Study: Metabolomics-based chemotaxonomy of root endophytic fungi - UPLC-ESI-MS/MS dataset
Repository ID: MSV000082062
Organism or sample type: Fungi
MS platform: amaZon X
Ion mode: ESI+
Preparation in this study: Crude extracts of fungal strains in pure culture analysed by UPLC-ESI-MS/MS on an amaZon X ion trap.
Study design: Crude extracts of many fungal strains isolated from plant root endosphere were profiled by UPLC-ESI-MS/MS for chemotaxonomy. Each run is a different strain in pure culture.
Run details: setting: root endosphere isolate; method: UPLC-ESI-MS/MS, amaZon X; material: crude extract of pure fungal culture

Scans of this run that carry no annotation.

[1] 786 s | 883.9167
m/z 472.2658 (17%) 579.2627 (9%) 651.2859 (7%) 739.3661 (16%) 740.3649 (9%) 811.4422 (100%) 812.4576 (52%) 813.4601 (14%) 865.5289 (12%) 866.5165 (6%).

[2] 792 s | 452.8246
m/z 184.1789 (5%) 310.3546 (10%) 312.3706 (100%) 313.3480 (23%).

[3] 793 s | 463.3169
m/z 355.1851 (100%) 356.1931 (21%) 429.1888 (19%) 430.2640 (11%).

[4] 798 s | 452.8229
m/z 172.2075 (7%) 310.3135 (8%) 312.3646 (100%) 313.3358 (26%) 391.2822 (20%) 433.2177 (7%) 434.2460 (11%) 435.1865 (4%).

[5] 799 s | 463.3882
m/z 355.1825 (87%) 356.2108 (29%) 428.1824 (20%) 429.1956 (6%) 430.2034 (100%) 431.2769 (14%) 444.2063 (11%) 445.3125 (5%).

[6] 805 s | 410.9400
m/z 191.0744 (17%) 215.0678 (28%) 243.1070 (12%) 267.1058 (32%) 269.1608 (14%) 285.2015 (15%) 391.2305 (48%) 392.2437 (35%) 393.2634 (100%) 394.2411 (20%).

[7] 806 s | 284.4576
m/z 102.0967 (52%) 116.1285 (34%) 130.1337 (26%) 135.0905 (14%) 181.1850 (18%) 186.1538 (13%) 200.1510 (18%) 247.2035 (48%) 248.1647 (17%) 265.2359 (100%).

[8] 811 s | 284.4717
m/z 102.0911 (21%) 116.0867 (25%) 139.0367 (20%) 159.1711 (21%) 171.0694 (30%) 172.1390 (28%) 228.1765 (21%) 240.1471 (24%) 247.2072 (56%) 265.2132 (100%).

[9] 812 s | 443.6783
m/z 283.1703 (6%) 301.1296 (14%) 360.1856 (9%) 397.3216 (8%) 398.2765 (5%) 407.2757 (15%) 423.3292 (6%) 424.2744 (12%) 425.2462 (100%) 426.2596 (33%).

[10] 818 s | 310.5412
m/z 135.0418 (15%) 149.1140 (14%) 163.1339 (15%) 177.1398 (16%) 184.1141 (10%) 205.2170 (11%) 275.2451 (100%) 276.2105 (23%) 293.2464 (95%) 294.2291 (21%).

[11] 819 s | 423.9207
m/z 283.1485 (17%) 297.2576 (13%) 299.1977 (19%) 309.1221 (23%) 339.2421 (27%) 365.1555 (30%) 391.2341 (17%) 405.3216 (100%) 406.2970 (34%) 407.3090 (20%).

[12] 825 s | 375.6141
m/z 157.0703 (11%) 209.0608 (11%) 223.0923 (25%) 249.1094 (100%) 250.1072 (37%) 251.1467 (70%) 252.1607 (11%) 277.1389 (18%) 291.1122 (9%) 305.1431 (9%).

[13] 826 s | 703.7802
m/z 463.2109 (23%) 502.3516 (16%) 573.3155 (18%) 575.2855 (36%) 576.3632 (14%) 587.3253 (20%) 615.3381 (100%) 616.2638 (39%) 685.4049 (54%) 686.3749 (14%).

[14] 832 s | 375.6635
m/z 157.0767 (14%) 195.0453 (14%) 209.0802 (18%) 223.1062 (27%) 235.0878 (10%) 249.1106 (100%) 250.0978 (33%) 251.1192 (61%) 277.1208 (11%) 291.2067 (13%).

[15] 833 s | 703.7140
m/z 447.2316 (29%) 475.3152 (25%) 559.3425 (63%) 573.3217 (63%) 575.2651 (100%) 603.3077 (26%) 615.3415 (80%) 616.2869 (39%) 685.3979 (76%) 686.3764 (35%).

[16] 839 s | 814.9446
m/z 778.5335 (18%) 779.5792 (7%) 780.5322 (46%) 781.4939 (19%) 796.5273 (100%) 797.4856 (45%).

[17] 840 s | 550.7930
m/z 253.2133 (5%) 294.2468 (100%) 295.2967 (23%) 300.2668 (18%) 531.4406 (5%) 532.3888 (5%).

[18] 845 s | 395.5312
m/z 251.1998 (32%) 253.1544 (14%) 269.1362 (46%) 293.1397 (35%) 307.1906 (23%) 311.1711 (100%) 312.2813 (23%) 325.1997 (28%) 377.2932 (100%) 378.2968 (31%).

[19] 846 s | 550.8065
m/z 282.2346 (8%) 294.2353 (100%) 295.2250 (16%) 300.1826 (10%) 433.2187 (7%) 531.4250 (10%) 532.4552 (10%) 533.4206 (9%).

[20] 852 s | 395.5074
m/z 251.1549 (26%) 253.1333 (13%) 269.1877 (33%) 293.1913 (37%) 307.1984 (20%) 311.2015 (100%) 312.1879 (21%) 325.1909 (14%) 377.2670 (96%) 378.3108 (28%).

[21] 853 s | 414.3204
m/z 170.0871 (6%) 210.1627 (5%) 214.0511 (6%) 301.1097 (5%) 340.2408 (4%) 386.2434 (5%) 394.2747 (13%) 395.2967 (23%) 396.2467 (100%) 397.2456 (27%).

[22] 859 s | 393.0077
m/z 113.0873 (10%) 148.9671 (100%) 150.0127 (9%) 166.9802 (21%) 259.9003 (5%) 260.1310 (6%) 260.7299 (14%) 279.0518 (58%) 280.1299 (7%) 281.1275 (8%).

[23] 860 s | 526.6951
m/z 270.2435 (100%) 271.2756 (25%) 282.2181 (9%) 300.2941 (22%) 508.4660 (8%).

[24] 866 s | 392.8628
m/z 113.1208 (10%) 149.0284 (100%) 150.0112 (12%) 166.9576 (27%) 259.9026 (12%) 260.8203 (21%) 279.0196 (47%) 280.1158 (9%) 281.1465 (18%) 375.2049 (9%).

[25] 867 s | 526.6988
m/z 270.2706 (100%) 271.2193 (11%) 282.2784 (5%) 300.2523 (23%) 327.1570 (4%) 385.2617 (5%) 465.3223 (5%) 493.3698 (7%) 507.3456 (7%) 508.3880 (10%).

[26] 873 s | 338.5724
m/z 121.1271 (8%) 135.1349 (13%) 149.1239 (8%) 163.1435 (13%) 191.1316 (8%) 247.1965 (9%) 303.2903 (99%) 304.2853 (26%) 321.2805 (100%) 322.2670 (25%).

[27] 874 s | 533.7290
m/z 195.0363 (66%) 221.0600 (100%) 250.9906 (30%) 277.0966 (88%) 433.1396 (42%) 489.2131 (88%) 515.3413 (95%) 517.3307 (55%) 523.2458 (32%) 531.3838 (29%).

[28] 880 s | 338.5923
m/z 111.1215 (8%) 135.0724 (12%) 149.1147 (13%) 163.1376 (10%) 191.1385 (7%) 226.1442 (8%) 303.2903 (100%) 304.2587 (23%) 321.2708 (87%) 322.2264 (19%).

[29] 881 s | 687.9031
m/z 333.2012 (71%) 349.1669 (58%) 389.1909 (52%) 501.3288 (53%) 573.3390 (100%) 599.3254 (51%) 615.4875 (35%) 651.3897 (37%) 669.3724 (43%) 671.4437 (70%).

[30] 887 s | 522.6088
m/z 268.1573 (12%) 270.2984 (98%) 283.1185 (14%) 298.3384 (100%) 299.2336 (11%) 433.2311 (15%) 477.2403 (12%) 503.3891 (28%) 504.4676 (10%) 505.3334 (31%).
